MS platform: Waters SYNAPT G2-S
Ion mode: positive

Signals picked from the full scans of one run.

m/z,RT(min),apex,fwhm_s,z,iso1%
271.192,12.11,4.1e2,23,-,-
315.175,12.11,4.0e2,28,-,-
758.221,12.11,3.8e2,24,-,-
190.109,12.11,3.6e2,56,-,-
588.808,12.11,3.4e2,103,-,-
400.818,12.11,2.8e2,108,-,-
779.151,12.18,9.0e2,16,-,-
380.897,12.18,2.5e2,75,-,-
401.140,12.18,2.5e2,39,-,-
160.097,12.18,2.0e2,48,-,-
366.138,12.18,1.8e2,24,-,-
286.953,12.18,1.5e2,31,-,-
164.119,12.24,7.7e2,69,-,-
259.116,12.24,4.4e2,100,-,-
625.296,12.24,4.1e2,23,-,-
571.320,12.24,4.0e2,36,-,-
337.236,12.24,3.4e2,60,-,-
595.237,12.24,2.8e2,52,-,-
756.729,12.24,2.6e2,51,-,-
179.130,12.24,2.6e2,59,-,-
106.065,12.24,1.7e2,36,-,-
302.926,12.24,1.6e2,33,-,-
207.111,12.32,5.4e2,88,-,-
303.105,12.32,4.9e2,39,-,-
601.270,12.32,3.9e2,28,-,-
468.806,12.32,3.8e2,39,-,-
576.977,12.32,3.8e2,20,-,-
595.949,12.32,3.3e2,28,-,-
610.624,12.32,3.3e2,24,3,121
177.140,12.32,2.9e2,33,-,-
479.847,12.32,2.8e2,52,-,-
391.157,12.32,2.8e2,51,-,-
192.113,12.32,2.7e2,95,-,-
167.093,12.32,2.5e2,33,-,-
655.319,12.32,2.2e2,41,-,-
285.205,12.38,4.9e2,44,-,-
786.388,12.38,4.0e2,24,-,-
542.303,12.38,2.9e2,36,-,-
833.687,12.38,2.4e2,43,-,-
121.040,12.38,2.2e2,60,-,-
205.146,12.38,2.1e2,36,-,-
126.111,12.38,1.9e2,28,-,-
249.049,12.43,4.3e2,39,-,-
581.275,12.43,4.2e2,20,-,-
639.260,12.43,2.9e2,92,-,-
356.191,12.43,2.9e2,28,-,-
393.297,12.43,2.7e2,64,-,-
838.404,12.43,2.7e2,24,-,-
571.659,12.43,2.3e2,24,-,-
172.113,12.43,2.2e2,56,-,-
251.047,12.43,1.8e2,39,-,-
772.361,12.51,3.0e2,31,-,-
221.164,12.51,2.9e2,52,-,-
192.139,12.51,2.7e2,28,-,-
764.875,12.51,2.5e2,20,-,-
156.081,12.51,2.5e2,39,-,-
122.097,12.57,1.5e3,211,-,-
139.088,12.57,5.2e2,79,-,-
194.130,12.57,3.8e2,84,-,-
355.281,12.57,3.4e2,100,-,-
505.168,12.57,3.4e2,171,-,-
167.080,12.57,3.2e2,48,-,-
207.124,12.57,2.3e2,36,-,-
504.846,12.57,2.2e2,39,-,-
166.951,12.57,2.2e2,75,-,-
343.172,12.57,2.2e2,23,-,-
199.181,12.65,9.8e2,103,-,-
125.071,12.65,5.8e2,56,-,-
761.564,12.65,4.0e2,31,-,-
337.108,12.65,3.8e2,31,-,-
350.255,12.65,3.4e2,28,-,-
402.819,12.65,2.3e2,31,-,-
181.135,12.65,2.2e2,28,-,-
228.234,12.65,1.9e2,23,-,-
532.849,12.65,1.8e2,31,-,-
137.108,12.71,1.1e3,219,-,-
111.093,12.71,9.7e2,31,-,-
141.985,12.71,3.9e2,64,-,-
318.121,12.71,3.6e2,56,-,-
153.103,12.71,3.5e2,77,-,-
274.096,12.71,2.7e2,31,-,-
261.075,12.71,2.6e2,87,-,-
375.214,12.78,2.0e3,239,1,21
125.108,12.78,1.8e3,224,-,-
483.178,12.78,1.1e3,20,-,-
377.120,12.78,1.1e3,207,-,-
332.332,12.78,8.0e2,39,-,-
230.143,12.78,6.8e2,36,-,-
467.204,12.78,4.8e2,20,-,-
166.135,12.78,4.5e2,41,-,-
787.589,12.78,3.6e2,31,-,-
174.103,12.78,3.4e2,80,-,-
617.249,12.78,3.3e2,33,-,-
241.178,12.78,3.3e2,44,-,-
289.155,12.78,2.9e2,31,-,-
188.119,12.78,2.8e2,120,-,-
533.220,12.78,2.6e2,28,-,-
123.940,12.78,1.9e2,28,-,-
333.095,12.84,1.2e3,184,-,-
166.109,12.84,6.1e2,36,-,-
147.092,12.84,5.0e2,123,-,-
103.076,12.84,4.2e2,202,-,-
178.134,12.84,4.2e2,84,-,-
167.118,12.84,4.1e2,224,-,-
303.104,12.84,4.0e2,44,-,-
724.785,12.84,3.3e2,35,-,-
122.072,12.84,3.0e2,20,-,-
327.380,12.84,2.7e2,24,-,-
327.231,12.84,2.2e2,23,-,-
305.099,12.84,2.1e2,28,-,-
289.070,12.90,8.1e2,33,-,-
152.119,12.90,7.7e2,44,-,-
337.104,12.90,6.6e2,20,-,-
230.249,12.90,5.4e2,107,-,-
231.098,12.90,2.5e2,44,-,-
299.186,12.90,2.0e2,16,-,-
123.092,12.98,1.6e3,231,-,-
130.066,12.98,5.2e2,112,-,-
274.171,12.98,3.8e2,92,-,-
187.097,12.98,3.5e2,40,-,-
118.066,12.98,2.8e2,69,-,-
180.080,12.98,1.9e2,28,-,-
138.103,13.03,1.2e3,227,-,-
421.147,13.03,7.5e2,220,-,-
220.113,13.03,5.4e2,69,-,-
277.106,13.03,3.8e2,111,-,-
245.116,13.03,3.1e2,36,-,-
377.176,13.03,2.9e2,31,-,-
587.251,13.03,2.8e2,44,-,-
182.130,13.03,2.7e2,44,-,-
376.259,13.03,2.4e2,36,-,-
400.216,13.03,2.3e2,80,-,-
111.092,13.11,1.1e3,59,-,-
177.114,13.11,6.5e2,119,-,-
258.280,13.11,3.7e2,48,-,-
163.124,13.11,3.7e2,100,-,-
179.128,13.11,2.8e2,36,-,-
164.129,13.17,1.2e3,20,-,-
387.133,13.17,8.7e2,20,-,-
107.061,13.17,8.3e2,23,-,-
139.915,13.17,7.4e2,35,-,-
271.188,13.17,6.6e2,44,-,-
154.098,13.17,4.9e2,32,-,-
168.113,13.17,3.6e2,40,-,-
445.166,13.17,3.2e2,33,-,-
181.096,13.17,2.6e2,131,-,-
138.092,13.17,2.5e2,24,-,-
146.981,13.25,1.8e3,53,-,-
403.110,13.25,1.1e3,15,-,-
110.072,13.25,9.7e2,123,-,-
845.695,13.25,8.0e2,15,-,-
290.075,13.25,8.0e2,20,-,-
479.850,13.25,7.8e2,15,-,-
463.876,13.25,5.8e2,16,-,-
178.125,13.25,5.6e2,35,-,-
341.264,13.25,5.2e2,28,-,-
292.072,13.25,5.0e2,64,-,-
207.124,13.25,4.8e2,23,-,-
362.152,13.25,4.8e2,16,-,-
509.199,13.25,4.4e2,16,-,-
165.103,13.25,3.9e2,151,-,-
201.112,13.25,3.7e2,59,-,-
192.125,13.25,2.9e2,59,-,-
371.163,13.31,2.7e3,15,-,-
834.746,13.31,2.2e3,17,-,-
248.871,13.31,2.0e3,15,-,-
546.821,13.31,2.0e3,15,-,-
698.771,13.31,1.5e3,15,-,-
562.795,13.31,1.3e3,20,-,-
384.845,13.31,1.3e3,12,-,-
494.809,13.31,1.3e3,23,-,-
396.873,13.31,1.2e3,12,-,-
264.845,13.31,1.2e3,15,-,-
342.861,13.31,1.2e3,15,-,-
831.681,13.31,1.1e3,15,-,-
740.756,13.31,9.9e2,12,-,-
112.897,13.31,9.8e2,68,-,-
276.872,13.31,9.6e2,20,-,-
206.886,13.31,9.1e2,15,-,-
158.097,13.31,8.7e2,159,-,-
536.792,13.31,8.5e2,12,-,-
412.846,13.31,8.2e2,12,-,-
266.843,13.31,8.1e2,12,-,-
108.082,13.31,6.3e2,20,-,-
672.763,13.31,6.3e2,15,-,-
216.925,13.31,6.0e2,32,-,-
826.719,13.31,5.9e2,15,-,-
465.174,13.31,5.6e2,56,-,-
674.770,13.31,5.6e2,12,-,-
180.113,13.31,4.7e2,23,-,-
291.864,13.31,4.5e2,32,-,-
606.780,13.31,4.4e2,23,-,-
152.107,13.31,4.3e2,28,-,-
449.195,13.31,4.0e2,28,-,-
646.758,13.31,3.4e2,28,-,-
600.835,13.37,8.6e2,24,-,-
216.922,13.37,8.4e2,24,-,-
149.082,13.37,7.3e2,41,-,-
192.911,13.37,4.3e2,25,-,-
133.064,13.51,1.2e3,24,-,-
